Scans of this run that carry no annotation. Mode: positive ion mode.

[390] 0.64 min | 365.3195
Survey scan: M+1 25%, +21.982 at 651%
Mass, RA
55.055, 0.40
57.036, 0.21
67.054, 0.68
69.070, 0.52
71.088, 0.16
79.058, 0.21
81.073, 0.91
83.088, 0.76
85.066, 0.11
91.058, 0.16
93.071, 0.27
94.079, 0.11
95.086, 1.00
97.102, 0.27
105.075, 0.16
107.090, 0.21
109.103, 0.41
119.090, 0.16
121.106, 0.11
122.110, 0.11
133.104, 0.21
365.319, 0.58

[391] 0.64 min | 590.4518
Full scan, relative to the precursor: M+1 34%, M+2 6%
Mass, RA
45.033, 0.09
71.085, 0.14
85.105, 0.13
87.044, 0.09
89.063, 0.64
127.149, 0.13
131.073, 0.09
133.090, 1.00
165.093, 0.18
175.102, 0.08
177.118, 0.55
209.122, 0.15
211.138, 0.10
221.148, 0.18
247.212, 0.20
273.230, 0.10
291.242, 0.57
335.269, 0.21
359.228, 0.07
447.274, 0.38
573.419, 0.84
590.445, 0.40

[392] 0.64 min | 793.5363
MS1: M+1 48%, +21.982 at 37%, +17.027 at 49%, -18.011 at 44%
Mass, RA
89.060, 0.03
121.104, 0.01
133.091, 0.04
177.122, 0.01
221.150, 0.01
237.228, 0.01
247.215, 0.02
269.233, 0.01
291.235, 0.03
293.239, 0.01
311.271, 1.00
312.273, 0.01
335.274, 0.02
339.303, 0.02
340.308, 0.02
385.290, 0.54
447.283, 0.02
483.290, 0.01
573.433, 0.07
590.448, 0.04
621.519, 0.03
793.530, 0.13

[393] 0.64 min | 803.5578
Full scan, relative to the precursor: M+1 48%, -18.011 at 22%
Mass, RA
119.088, 0.02
121.104, 0.01
129.058, 0.05
155.017, 0.02
159.121, 0.01
199.153, 0.01
229.168, 0.01
265.261, 0.03
267.228, 0.01
269.238, 0.02
293.236, 0.06
311.268, 0.24
337.274, 0.02
338.292, 0.03
339.300, 1.00
340.311, 0.01
385.293, 0.83
387.301, 0.02
475.309, 0.04
785.546, 0.09
793.546, 0.03
803.558, 0.38

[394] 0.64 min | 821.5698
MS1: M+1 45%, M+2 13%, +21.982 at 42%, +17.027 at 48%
Mass, RA
269.235, 0.01
293.234, 0.01
311.251, 0.03
337.287, 0.02
339.303, 1.00
385.287, 0.45
387.295, 0.01
649.546, 0.03
785.550, 0.01
803.566, 0.02
821.569, 0.14

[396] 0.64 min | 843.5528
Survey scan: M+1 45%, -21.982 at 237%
Mass, RA
105.071, 0.01
311.258, 0.01
337.289, 0.01
339.300, 0.36
340.303, 0.01
361.282, 0.06
385.293, 0.34
386.292, 0.02
387.298, 0.01
389.325, 0.01
390.318, 0.01
407.280, 0.01
457.238, 0.01
459.260, 0.14
505.253, 0.33
506.265, 0.01
507.284, 0.01
649.531, 0.01
671.549, 0.01
825.562, 0.02
840.929, 0.01
843.555, 1.00

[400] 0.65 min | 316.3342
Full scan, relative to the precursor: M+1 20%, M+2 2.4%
Mass, RA
41.040, 0.01
42.034, 0.01
43.054, 0.05
44.049, 0.01
45.035, 0.01
55.055, 0.01
57.069, 0.19
67.054, 0.01
69.072, 0.02
70.065, 0.16
71.088, 0.24
81.074, 0.01
83.090, 0.01
85.103, 0.15
88.079, 0.34
93.074, 0.01
95.089, 0.02
99.123, 0.01
106.089, 0.72
107.090, 0.01
121.106, 0.02
316.335, 1.00

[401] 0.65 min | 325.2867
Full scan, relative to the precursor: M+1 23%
Mass, RA
41.041, 0.08
55.055, 0.45
57.071, 0.45
67.057, 0.27
69.071, 1.00
71.087, 0.28
79.057, 0.08
81.072, 0.53
83.087, 0.63
85.105, 0.10
88.078, 0.13
93.071, 0.31
95.086, 0.41
97.106, 0.26
106.089, 0.35
107.088, 0.22
109.106, 0.27
121.104, 0.22
123.117, 0.10
135.123, 0.23
316.330, 0.58
325.285, 0.19

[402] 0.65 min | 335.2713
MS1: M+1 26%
Mass, RA
43.053, 0.04
55.055, 0.08
57.034, 0.08
67.055, 0.42
69.074, 0.26
71.050, 0.04
79.056, 0.32
81.072, 1.00
83.087, 0.08
91.058, 0.11
93.071, 0.49
95.089, 0.55
97.073, 0.04
107.090, 0.15
109.102, 0.17
119.090, 0.08
121.106, 0.10
129.058, 0.06
133.103, 0.08
135.121, 0.08
149.137, 0.08
335.272, 0.06

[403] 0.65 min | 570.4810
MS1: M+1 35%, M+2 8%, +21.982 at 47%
Mass, RA
45.033, 0.10
71.087, 0.07
87.045, 0.07
89.062, 0.80
91.057, 0.07
113.134, 0.10
121.104, 0.07
127.155, 0.07
133.090, 1.00
135.105, 0.07
177.116, 0.58
183.220, 0.07
187.031, 0.07
221.148, 0.07
265.178, 0.13
271.275, 0.07
283.190, 0.10
315.303, 0.10
327.212, 0.10
371.247, 0.81
553.445, 0.26
570.478, 0.21

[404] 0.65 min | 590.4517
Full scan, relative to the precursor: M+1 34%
Mass, RA
45.035, 0.09
71.087, 0.24
85.101, 0.16
87.045, 0.13
89.062, 0.77
127.154, 0.20
131.074, 0.15
133.090, 1.00
165.095, 0.19
177.116, 0.54
209.126, 0.10
221.146, 0.30
235.142, 0.09
247.212, 0.18
265.174, 0.11
291.245, 0.78
317.258, 0.11
335.274, 0.25
359.233, 0.13
447.277, 0.38
573.429, 0.92
590.455, 0.48

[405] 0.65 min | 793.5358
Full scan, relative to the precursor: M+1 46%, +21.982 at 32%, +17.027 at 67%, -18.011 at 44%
Mass, RA
89.062, 0.01
129.059, 0.01
131.084, 0.01
133.090, 0.02
165.099, 0.01
177.118, 0.02
247.208, 0.01
269.235, 0.02
291.250, 0.02
293.236, 0.04
311.271, 1.00
313.277, 0.02
317.255, 0.01
339.303, 0.08
340.313, 0.08
385.293, 0.49
447.271, 0.03
459.272, 0.02
573.423, 0.07
590.465, 0.04
621.523, 0.05
793.534, 0.34

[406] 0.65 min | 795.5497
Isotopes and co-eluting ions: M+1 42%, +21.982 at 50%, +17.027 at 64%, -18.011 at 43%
Mass, RA
129.063, 0.04
171.119, 0.04
269.238, 0.04
293.241, 0.04
311.273, 0.95
312.271, 0.29
313.285, 1.00
337.292, 0.04
339.308, 0.28
359.273, 0.09
385.287, 0.97
386.297, 0.07
387.306, 0.33
391.235, 0.04
457.253, 0.07
459.260, 0.10
475.306, 0.04
621.495, 0.04
623.525, 0.07
777.539, 0.06
793.530, 0.18
795.555, 0.74

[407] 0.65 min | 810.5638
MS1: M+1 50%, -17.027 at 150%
Mass, RA
293.246, 0.01
311.271, 1.00
312.281, 0.01
313.285, 0.07
326.287, 0.01
337.289, 0.02
339.306, 0.01
359.287, 0.01
385.293, 0.79
386.289, 0.01
387.306, 0.02
621.498, 0.03
757.511, 0.02
793.566, 0.01
795.535, 0.05

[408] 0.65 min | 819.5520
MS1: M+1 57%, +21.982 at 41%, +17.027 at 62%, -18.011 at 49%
Mass, RA
57.034, 0.03
309.234, 0.05
311.273, 0.31
335.277, 0.08
337.287, 0.85
338.294, 0.05
339.306, 0.26
361.285, 0.05
383.273, 0.08
385.287, 0.70
387.312, 0.06
433.244, 0.05
459.272, 0.05
481.259, 0.06
506.252, 0.05
507.249, 0.05
508.272, 0.05
509.286, 0.05
647.531, 0.10
801.536, 0.06
810.541, 0.05
819.560, 1.00

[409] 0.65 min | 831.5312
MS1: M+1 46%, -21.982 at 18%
Mass, RA
91.057, 0.01
119.088, 0.01
121.103, 0.02
155.022, 0.01
159.119, 0.02
169.101, 0.01
201.171, 0.02
229.063, 0.01
269.240, 0.01
293.239, 0.02
311.266, 0.01
337.287, 0.04
339.298, 0.02
341.318, 0.01
367.341, 0.02
383.281, 0.02
385.295, 0.02
447.209, 0.02
521.300, 0.03
575.302, 0.02
819.540, 0.08
831.533, 1.00

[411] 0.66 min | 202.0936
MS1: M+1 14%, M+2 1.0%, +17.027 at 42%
Mass, RA
42.003, 0.02
46.906, 0.02
55.018, 0.02
59.015, 0.07
64.021, 0.02
67.032, 0.02
91.056, 0.04
115.060, 0.12
116.063, 0.04
117.066, 0.09
130.067, 0.15
132.051, 0.07
140.075, 0.04
142.069, 0.15
143.079, 0.42
144.048, 0.17
145.056, 0.63
157.073, 0.04
158.068, 0.12
160.083, 1.00
161.904, 0.04
170.069, 0.11

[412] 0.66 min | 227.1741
Mass, RA
41.040, 0.30
43.018, 1.00
57.069, 0.18
67.057, 0.37
69.036, 0.94
71.051, 0.95
81.072, 0.74
85.069, 0.24
93.071, 0.24
95.087, 0.61
97.068, 0.30
105.074, 0.24
107.088, 0.18
109.108, 0.30
111.090, 0.18
121.104, 0.18
123.087, 0.36
125.099, 0.89
130.069, 0.18
133.100, 0.24
151.114, 0.42
160.079, 0.38

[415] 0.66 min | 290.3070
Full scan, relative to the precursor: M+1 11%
Mass, RA
41.041, 0.01
42.036, 0.01
43.054, 0.02
44.063, 0.02
57.071, 0.18
58.075, 0.03
62.061, 0.01
69.069, 0.01
70.065, 0.15
71.087, 0.16
72.091, 0.02
73.097, 0.01
85.103, 0.05
86.105, 0.02
88.079, 0.22
89.082, 0.04
90.081, 0.02
106.090, 0.58
107.091, 0.06
108.096, 0.04
288.302, 1.00
290.308, 0.15

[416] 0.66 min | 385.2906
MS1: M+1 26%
Mass, RA
55.055, 0.16
57.035, 0.23
67.055, 0.91
69.070, 0.19
77.038, 0.20
79.057, 0.99
81.072, 0.88
91.056, 1.00
93.071, 0.93
95.087, 0.52
105.072, 0.62
107.087, 0.44
109.105, 0.21
117.071, 0.35
119.090, 0.45
121.104, 0.19
129.075, 0.17
131.089, 0.48
133.103, 0.32
143.088, 0.17
145.105, 0.32
385.293, 0.19

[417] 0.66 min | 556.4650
Mass, RA
67.056, 0.91
77.037, 0.18
79.056, 0.30
89.063, 1.00
91.057, 0.30
93.073, 0.30
95.086, 0.24
99.120, 0.24
105.071, 0.34
107.091, 0.18
117.074, 0.18
119.090, 0.33
129.074, 0.18
131.087, 0.42
133.088, 0.95
145.109, 0.18
169.101, 0.18
171.123, 0.18
177.123, 0.30
371.247, 0.57
385.298, 0.24
539.437, 0.30

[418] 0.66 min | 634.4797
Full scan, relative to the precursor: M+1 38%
Mass, RA
45.035, 0.07
71.084, 0.14
85.104, 0.11
87.048, 0.08
89.063, 0.51
127.151, 0.09
131.072, 0.14
133.090, 0.91
165.095, 0.11
175.105, 0.11
177.118, 0.50
209.124, 0.08
221.148, 0.15
247.210, 0.09
253.150, 0.07
265.171, 0.08
291.245, 0.51
335.271, 0.24
491.306, 0.21
573.423, 0.07
617.448, 1.00
634.483, 0.92

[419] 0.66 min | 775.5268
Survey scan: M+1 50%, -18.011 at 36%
Mass, RA
133.090, 0.15
135.119, 0.02
155.020, 0.02
177.123, 0.03
247.215, 0.04
269.228, 0.03
291.242, 0.10
293.244, 0.03
311.268, 0.96
335.274, 0.04
337.289, 0.07
338.289, 0.02
339.300, 1.00
340.306, 0.02
359.284, 0.02
385.287, 0.36
447.274, 0.04
491.300, 0.03
617.455, 0.22
634.490, 0.17
757.503, 0.10
775.533, 0.26

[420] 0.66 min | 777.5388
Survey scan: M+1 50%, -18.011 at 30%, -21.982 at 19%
Mass, RA
137.141, 0.05
293.248, 0.08
311.271, 0.94
312.276, 0.25
313.285, 0.75
337.292, 0.11
338.302, 0.08
339.303, 1.00
340.308, 0.14
341.315, 0.15
359.276, 0.18
361.276, 0.11
367.277, 0.08
385.293, 0.75
386.284, 0.11
387.298, 0.41
447.256, 0.08
597.514, 0.25
757.507, 0.15
759.520, 0.29
775.553, 0.11
777.539, 0.73

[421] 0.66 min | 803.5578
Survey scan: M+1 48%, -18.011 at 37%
Mass, RA
81.073, 0.02
119.088, 0.01
121.101, 0.01
201.169, 0.01
227.183, 0.01
265.256, 0.01
269.242, 0.02
293.234, 0.04
311.253, 0.05
313.285, 0.02
337.289, 0.02
339.300, 1.00
340.306, 0.01
385.287, 0.42
387.301, 0.02
465.261, 0.02
475.293, 0.03
623.528, 0.02
649.542, 0.02
777.546, 0.02
785.550, 0.13
803.554, 0.48

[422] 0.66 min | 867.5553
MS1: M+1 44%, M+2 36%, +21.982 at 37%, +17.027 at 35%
Mass, RA
121.106, 0.02
133.108, 0.02
135.121, 0.02
145.104, 0.02
147.124, 0.02
269.242, 0.03
293.246, 0.08
311.249, 0.18
312.271, 0.03
339.303, 0.31
383.276, 0.05
385.287, 0.92
386.289, 0.05
387.298, 0.06
459.314, 0.03
521.310, 0.03
695.534, 0.09
785.565, 0.03
803.570, 0.18
831.525, 0.05
849.537, 0.16
867.557, 1.00

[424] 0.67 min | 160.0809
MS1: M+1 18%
Mass, RA
40.040, 0.29
49.061, 0.33
56.050, 0.33
65.038, 0.33
71.061, 0.29
73.874, 0.29
74.088, 0.29
74.995, 0.29
78.033, 0.33
79.016, 0.29
84.084, 0.67
89.050, 0.33
116.048, 0.33
117.057, 0.33
119.065, 0.33
120.916, 0.33
132.090, 0.33
133.095, 0.33
141.947, 0.33
144.056, 1.00
145.053, 1.00
160.078, 0.67

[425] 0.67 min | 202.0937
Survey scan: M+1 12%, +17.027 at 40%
Mass, RA
77.041, 0.04
82.030, 0.03
94.071, 0.02
103.059, 0.03
104.055, 0.04
115.057, 0.04
117.059, 0.03
128.057, 0.02
130.067, 1.00
131.064, 0.10
132.049, 0.82
140.056, 0.02
142.071, 0.05
143.078, 0.08
144.048, 0.05
145.056, 0.14
156.074, 0.03
157.083, 0.25
158.066, 0.44
160.083, 0.23
170.065, 0.04
185.078, 0.03

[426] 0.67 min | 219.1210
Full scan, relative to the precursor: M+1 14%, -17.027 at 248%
Mass, RA
59.011, 0.02
88.043, 0.05
115.057, 0.05
117.062, 0.06
130.069, 0.08
132.085, 0.26
142.068, 0.11
143.076, 0.12
144.053, 0.05
145.056, 0.07
158.101, 0.02
159.096, 0.12
160.083, 1.00
170.065, 0.13
202.099, 0.04

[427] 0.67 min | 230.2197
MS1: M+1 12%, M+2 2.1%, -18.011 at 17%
Mass, RA
41.041, 0.09
43.054, 0.09
55.055, 0.34
57.072, 0.11
67.057, 0.14
69.070, 1.00
71.088, 0.11
79.056, 0.11
81.074, 0.11
83.087, 0.25
93.071, 0.14
95.089, 0.14
97.103, 0.41
109.103, 0.14
111.124, 0.09
121.107, 0.09
126.041, 0.09
130.069, 0.11
143.076, 0.16
159.094, 0.14
160.078, 0.44
212.120, 0.14

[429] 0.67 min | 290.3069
Mass, RA
41.040, 0.04
43.055, 0.05
44.050, 0.02
45.055, 0.02
57.073, 0.10
58.075, 0.09
67.054, 0.02
69.070, 0.04
70.068, 0.12
71.085, 0.09
72.089, 0.09
85.101, 0.07
86.109, 0.05
88.076, 0.20
89.082, 0.09
90.083, 0.07
97.067, 0.04
106.092, 0.29
107.093, 0.17
108.096, 0.21
272.292, 0.04
290.308, 1.00

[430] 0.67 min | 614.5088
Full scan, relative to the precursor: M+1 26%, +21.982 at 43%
Mass, RA
45.033, 0.07
71.088, 0.07
73.049, 0.04
75.926, 0.04
85.105, 0.07
88.080, 0.04
89.062, 0.41
101.048, 0.04
103.907, 0.04
113.139, 0.11
133.090, 1.00
177.122, 0.29
221.146, 0.15
265.174, 0.07
271.273, 0.07
290.310, 0.20
315.311, 0.07
357.082, 0.07
371.247, 0.07
415.272, 0.97
597.476, 0.18
614.504, 0.38

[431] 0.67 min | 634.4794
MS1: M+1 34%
Mass, RA
45.035, 0.07
71.088, 0.13
85.103, 0.08
87.045, 0.14
89.062, 0.39
127.154, 0.06
131.072, 0.07
133.088, 0.62
165.097, 0.06
175.100, 0.07
177.116, 0.51
209.117, 0.06
221.146, 0.16
247.217, 0.14
265.171, 0.08
273.237, 0.08
291.242, 0.37
317.265, 0.06
335.271, 0.23
491.297, 0.22
617.455, 1.00
634.476, 0.82

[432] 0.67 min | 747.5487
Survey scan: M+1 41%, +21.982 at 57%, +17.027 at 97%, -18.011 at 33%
Mass, RA
59.051, 0.06
71.089, 0.04
83.088, 0.04
89.063, 0.04
131.074, 0.04
133.087, 0.17
147.091, 0.04
177.120, 0.08
209.126, 0.04
273.235, 0.08
283.232, 0.08
291.245, 0.16
311.271, 1.00
313.275, 0.06
335.269, 0.11
337.287, 0.08
339.298, 0.90
491.306, 0.06
575.531, 0.08
617.448, 0.45
634.483, 0.33
720.494, 0.08

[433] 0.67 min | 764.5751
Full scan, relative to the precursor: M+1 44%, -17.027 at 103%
Mass, RA
89.062, 0.01
246.230, 0.01
285.256, 0.02
299.274, 0.01
300.276, 0.02
301.818, 0.01
311.271, 0.94
313.287, 0.06
316.952, 0.01
325.275, 0.02
326.958, 0.01
337.282, 0.08
338.289, 0.02
339.300, 1.00
461.069, 0.02
480.233, 0.02
575.521, 0.11
577.549, 0.03
638.088, 0.02
711.540, 0.03
729.530, 0.02
747.580, 0.02

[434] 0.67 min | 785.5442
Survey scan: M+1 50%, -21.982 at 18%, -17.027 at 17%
Mass, RA
89.059, 0.02
145.099, 0.02
155.019, 0.02
171.117, 0.01
175.120, 0.01
185.104, 0.01
211.044, 0.03
285.249, 0.07
286.244, 0.02
293.232, 0.03
311.271, 0.07
339.303, 0.08
340.303, 0.02
359.271, 0.02
385.290, 0.04
386.295, 0.03
397.123, 0.02
434.239, 0.02
447.220, 0.02
459.254, 0.02
475.235, 0.04
785.538, 1.00

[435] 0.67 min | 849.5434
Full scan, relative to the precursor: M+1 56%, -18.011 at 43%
Mass, RA
133.106, 0.07
143.093, 0.07
155.015, 0.07
173.142, 0.07
209.136, 0.04
260.219, 0.07
283.254, 0.07
293.246, 0.07
311.241, 0.15
313.272, 0.07
337.279, 0.07
339.298, 0.11
367.290, 0.07
383.273, 0.07
385.282, 1.00
387.306, 0.07
521.297, 0.07
576.530, 0.07
621.484, 0.07
695.537, 0.07
785.542, 0.59
831.533, 0.27

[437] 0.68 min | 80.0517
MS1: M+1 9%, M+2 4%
Mass, RA
41.054, 0.01
45.065, 0.01
50.017, 0.01
51.026, 0.01
51.993, 0.01
53.040, 0.21
53.907, 0.01
54.936, 0.01
59.989, 0.01
61.915, 0.01
63.943, 0.01
65.005, 0.01
69.078, 0.01
75.881, 0.01
78.036, 0.05
80.051, 1.00

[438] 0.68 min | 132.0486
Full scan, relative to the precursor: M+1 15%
Mass, RA
41.040, 0.50
42.037, 0.50
44.052, 1.00
46.066, 0.50
51.025, 0.50
53.038, 0.50
55.057, 0.25
57.056, 0.50
59.046, 0.25
62.932, 0.75
68.050, 0.50
69.071, 0.75
72.081, 0.50
74.062, 0.75
77.041, 1.00
78.036, 0.25
79.051, 0.25
80.050, 0.75
82.065, 0.75
86.100, 1.00
104.050, 0.75
132.051, 0.50

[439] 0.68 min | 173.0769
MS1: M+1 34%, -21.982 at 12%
Mass, RA
41.015, 0.03
43.022, 0.03
46.013, 0.03
59.050, 0.05
68.052, 0.03
69.047, 0.03
71.059, 0.05
74.019, 0.03
76.024, 0.03
77.040, 0.03
91.060, 0.05
116.057, 0.08
118.069, 0.10
128.052, 0.10
131.063, 0.05
143.061, 0.05
144.073, 0.05
145.080, 0.41
146.077, 0.05
156.048, 0.05
171.062, 1.00
173.079, 0.19

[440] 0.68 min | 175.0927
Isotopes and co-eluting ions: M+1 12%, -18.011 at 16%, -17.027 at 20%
Mass, RA
43.015, 0.01
44.055, 0.01
53.040, 0.01
55.023, 0.02
67.049, 0.01
71.065, 0.01
77.038, 0.12
80.054, 0.01
82.032, 0.02
94.069, 0.02
103.057, 0.04
104.052, 0.13
105.036, 0.03
115.057, 0.04
118.074, 0.03
130.071, 0.68
132.048, 1.00
142.053, 0.02
146.070, 0.02
156.072, 0.03
157.080, 0.05
158.064, 0.10

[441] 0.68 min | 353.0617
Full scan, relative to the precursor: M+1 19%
Mass, RA
50.972, 0.02
55.053, 0.01
57.072, 0.01
67.045, 0.01
69.070, 0.02
81.074, 0.02
93.072, 0.02
95.089, 0.02
109.102, 0.02
119.087, 0.02
123.120, 0.02
124.120, 0.02
130.067, 0.02
132.056, 0.02
135.118, 0.02
140.030, 0.02
145.102, 0.02
158.068, 0.02
271.081, 0.10
273.107, 0.02
289.102, 0.02
353.062, 1.00

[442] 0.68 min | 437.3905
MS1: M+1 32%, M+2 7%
Mass, RA
83.086, 0.14
121.103, 0.14
131.090, 0.14
135.119, 0.14
145.104, 0.14
147.086, 0.07
187.154, 0.14
218.209, 0.14
227.149, 0.21
259.210, 0.14
262.228, 0.14
271.088, 0.14
329.219, 0.14
353.065, 0.48
366.330, 0.14
367.312, 0.21
377.283, 0.14
384.342, 0.36
385.323, 1.00
402.358, 0.62
403.345, 0.29
420.362, 0.14

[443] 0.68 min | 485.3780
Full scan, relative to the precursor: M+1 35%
Mass, RA
50.920, 0.01
69.074, 0.02
80.071, 0.01
84.080, 0.02
87.045, 0.01
102.094, 0.24
113.058, 0.01
123.120, 0.02
133.108, 0.02
184.178, 0.04
227.181, 0.02
276.242, 0.02
302.206, 0.08
367.315, 0.02
376.281, 0.02
384.353, 0.02
385.326, 0.02
402.352, 0.02
403.336, 0.03
424.322, 0.02
483.868, 0.02
485.378, 1.00

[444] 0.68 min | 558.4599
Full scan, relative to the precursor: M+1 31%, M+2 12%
Mass, RA
44.952, 0.01
59.049, 0.01
62.074, 0.01
75.108, 0.01
94.097, 0.01
102.101, 0.01
123.126, 0.01
125.072, 0.01
133.090, 0.02
152.084, 0.01
184.171, 0.01
191.132, 0.01
219.120, 0.01
226.066, 0.01
233.176, 0.01
236.815, 0.01
256.270, 0.12
302.201, 0.02
356.957, 0.02
485.381, 0.16
556.736, 0.02
558.459, 1.00

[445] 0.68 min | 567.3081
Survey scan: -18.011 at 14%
Mass, RA
69.942, 0.05
86.100, 0.11
89.063, 0.05
93.024, 0.05
116.069, 0.05
120.084, 0.36
134.087, 0.05
146.069, 0.05
167.038, 0.05
190.156, 0.05
219.026, 0.05
223.082, 0.05
224.768, 0.05
229.164, 0.16
233.172, 0.11
247.173, 0.16
256.272, 0.16
321.140, 0.51
476.078, 0.11
485.393, 0.11
549.297, 0.11
558.452, 1.00

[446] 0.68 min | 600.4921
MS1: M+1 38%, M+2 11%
Mass, RA
45.041, 0.17
71.084, 0.17
85.103, 0.17
87.048, 0.17
89.063, 0.94
95.088, 0.26
117.095, 0.17
123.120, 0.17
133.092, 0.88
161.118, 0.17
169.203, 0.17
177.120, 0.83
213.225, 0.17
221.150, 0.26
229.161, 0.17
257.256, 0.34
265.172, 0.26
283.183, 0.17
301.283, 0.17
415.272, 0.84
583.479, 0.43
600.490, 1.00

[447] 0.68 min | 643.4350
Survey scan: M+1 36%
Mass, RA
180.142, 0.01
207.165, 0.01
278.123, 0.02
296.139, 0.01
334.151, 0.03
339.311, 0.01
352.173, 0.10
379.174, 0.01
545.453, 0.02
616.422, 1.00
643.443, 0.03

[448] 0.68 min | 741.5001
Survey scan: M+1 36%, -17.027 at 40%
Mass, RA
54.953, 0.02
59.052, 0.02
117.095, 0.05
120.965, 0.02
123.150, 0.02
144.162, 0.02
165.827, 0.02
180.140, 0.02
185.129, 0.02
229.151, 0.02
278.137, 0.05
282.292, 0.05
296.127, 0.07
323.056, 0.05
339.298, 0.07
352.175, 0.05
379.168, 0.05
431.237, 0.17
614.469, 0.05
616.425, 1.00
723.504, 0.05
741.495, 0.45

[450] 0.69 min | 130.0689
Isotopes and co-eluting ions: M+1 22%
Mass, RA
41.044, 0.02
42.036, 0.02
43.030, 0.02
44.049, 0.02
45.034, 0.02
50.017, 0.02
51.026, 0.05
53.041, 0.10
55.021, 0.02
70.071, 0.02
74.028, 0.03
75.009, 0.02
77.042, 0.49
83.933, 0.02
84.046, 0.03
92.052, 0.02
102.050, 0.05
103.057, 0.51
105.045, 0.07
119.058, 0.02
128.054, 0.08
130.071, 1.00

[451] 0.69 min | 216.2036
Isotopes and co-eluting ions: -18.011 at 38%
Mass, RA
41.040, 0.23
43.055, 0.33
44.013, 0.05
55.055, 0.84
57.071, 0.34
67.057, 0.21
69.071, 1.00
71.085, 0.17
72.083, 0.05
79.056, 0.25
81.072, 0.44
83.087, 0.83
86.062, 0.16
91.057, 0.09
93.072, 0.25
95.088, 0.29
97.103, 0.33
100.078, 0.05
107.089, 0.27
109.105, 0.07
111.085, 0.13
121.104, 0.17

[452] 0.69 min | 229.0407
Mass, RA
53.036, 0.07
55.055, 0.10
57.071, 0.07
67.059, 0.10
68.059, 0.07
69.071, 0.10
71.061, 0.07
79.055, 0.07
81.074, 0.10
83.091, 0.07
93.073, 0.07
95.088, 0.16
96.089, 0.10
97.107, 0.07
109.099, 0.10
111.097, 0.10
172.034, 0.10
183.030, 0.20
201.042, 0.50
211.036, 0.16
212.083, 0.10
229.038, 1.00

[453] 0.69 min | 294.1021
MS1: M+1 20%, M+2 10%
Mass, RA
57.038, 0.03
59.049, 0.02
64.086, 0.03
83.050, 0.03
114.112, 0.02
115.057, 0.08
124.081, 0.02
124.932, 0.02
125.099, 0.02
128.902, 0.02
130.072, 0.02
132.087, 0.06
136.062, 0.03
138.066, 0.02
142.071, 0.06
158.087, 0.05
161.100, 0.03
168.070, 0.03
169.079, 1.00
229.036, 0.03
231.219, 0.03
267.084, 0.12

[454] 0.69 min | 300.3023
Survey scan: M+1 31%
Mass, RA
41.029, 0.22
44.050, 0.32
56.049, 0.32
57.072, 0.32
60.045, 0.22
67.053, 0.22
69.070, 0.43
70.065, 0.22
71.087, 0.43
83.085, 0.22
86.061, 0.22
89.062, 0.22
93.073, 0.22
95.090, 0.22
97.102, 0.22
107.090, 0.22
169.081, 0.54
240.279, 0.32
254.294, 0.54
270.283, 1.00
282.287, 0.54
300.306, 0.60

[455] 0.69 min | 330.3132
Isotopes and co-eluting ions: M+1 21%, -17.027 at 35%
Mass, RA
56.050, 0.04
57.070, 0.04
60.048, 0.22
67.055, 0.06
69.075, 0.04
72.084, 0.06
74.063, 1.00
81.069, 0.04
83.086, 0.04
85.065, 0.04
86.066, 0.04
95.086, 0.06
98.987, 0.06
106.087, 0.04
121.104, 0.04
123.117, 0.04
199.185, 0.04
256.272, 0.04
264.282, 0.06
282.285, 0.13
294.289, 0.06
300.301, 0.06

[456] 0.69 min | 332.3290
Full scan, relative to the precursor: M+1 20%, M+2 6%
Mass, RA
43.055, 0.05
44.051, 0.02
57.073, 0.06
60.046, 0.04
70.069, 0.06
71.085, 0.06
74.063, 0.04
85.103, 0.04
88.076, 0.41
98.983, 0.02
102.089, 0.01
103.048, 0.01
105.036, 0.01
106.087, 0.02
107.084, 0.01
114.082, 0.04
132.108, 0.04
150.117, 0.15
270.288, 0.37
294.289, 0.02
314.283, 0.02
332.329, 1.00

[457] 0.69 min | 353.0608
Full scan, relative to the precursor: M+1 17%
Mass, RA
67.053, 0.03
81.072, 0.02
95.092, 0.02
109.098, 0.02
111.084, 0.01
113.066, 0.01
114.977, 0.01
117.071, 0.01
119.090, 0.01
121.103, 0.01
123.122, 0.01
124.092, 0.01
128.945, 0.01
129.071, 0.01
135.103, 0.01
140.030, 0.01
270.283, 0.03
271.083, 0.07
273.100, 0.05
287.087, 0.02
332.329, 0.06
353.062, 1.00

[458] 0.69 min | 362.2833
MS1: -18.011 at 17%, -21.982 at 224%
Mass, RA
43.055, 0.50
55.012, 0.25
58.031, 0.75
67.056, 0.50
70.068, 0.75
72.083, 1.00
79.052, 0.75
81.073, 0.50
91.056, 0.50
94.068, 0.50
95.089, 0.75
114.133, 0.50
116.056, 0.25
117.074, 0.50
119.084, 0.75
120.078, 0.25
134.102, 0.50
171.152, 0.50
271.072, 0.50
344.266, 0.50
353.075, 0.75
362.287, 0.75

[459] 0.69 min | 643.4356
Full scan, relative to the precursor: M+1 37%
Mass, RA
180.146, 0.01
278.126, 0.02
296.136, 0.03
334.148, 0.03
339.306, 0.01
352.162, 0.13
379.182, 0.02
380.198, 0.02
545.450, 0.03
616.418, 1.00
643.436, 0.05

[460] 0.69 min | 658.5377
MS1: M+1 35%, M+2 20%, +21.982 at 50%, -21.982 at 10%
Mass, RA
45.035, 0.11
85.101, 0.08
89.063, 0.27
117.097, 0.05
127.151, 0.08
131.079, 0.05
133.088, 0.60
177.118, 0.28
183.213, 0.05
201.201, 0.05
221.153, 0.08
265.178, 0.08
271.275, 0.14
278.121, 0.08
352.159, 0.11
415.266, 0.08
459.299, 0.99
545.466, 0.08
616.425, 1.00
631.439, 0.08
641.508, 0.33
643.453, 0.08

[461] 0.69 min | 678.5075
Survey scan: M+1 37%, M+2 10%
Mass, RA
71.085, 0.04
87.044, 0.06
89.060, 0.24
127.148, 0.04
131.074, 0.04
133.090, 0.28
175.102, 0.09
177.118, 0.22
209.124, 0.02
221.146, 0.13
247.217, 0.04
253.154, 0.04
265.172, 0.04
273.230, 0.02
291.240, 0.17
309.199, 0.04
317.255, 0.04
335.272, 0.08
535.336, 0.09
617.459, 0.04
661.481, 0.56
678.501, 1.00

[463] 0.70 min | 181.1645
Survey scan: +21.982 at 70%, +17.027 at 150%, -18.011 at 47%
Mass, RA
44.903, 0.29
45.038, 0.29
46.039, 0.29
68.028, 1.00
79.057, 1.00
83.090, 0.33
93.069, 0.33
94.071, 0.33
106.064, 0.67
107.058, 0.33
108.052, 0.33
109.052, 0.33
113.057, 0.33
116.065, 0.33
118.041, 0.33
119.024, 0.33
121.044, 0.33
123.090, 0.33
134.064, 0.33
136.064, 0.33
138.086, 0.33
139.055, 0.33

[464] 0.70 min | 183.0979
Mass, RA
41.040, 0.01
43.031, 0.01
67.028, 0.01
77.041, 0.01
79.057, 0.01
79.954, 0.01
80.975, 0.01
82.068, 0.01
83.070, 0.01
92.052, 0.01
95.092, 0.01
96.046, 0.01
98.986, 0.09
109.048, 0.01
115.057, 0.08
123.083, 0.01
129.072, 0.01
142.064, 0.06
167.062, 0.01
168.070, 0.06
181.084, 0.01
183.098, 1.00

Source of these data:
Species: Homo sapiens
Instrument: ABI Sciex 6600 TripleTOF
This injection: genotype: wild type; strain: MCF-7; material: breast cancer cells; sample source: MCF-7 cell; treatment: Wild-type
Dataset: Untargeted metabolomic profile in control and YEATS4 knockdown MCF-7 cells
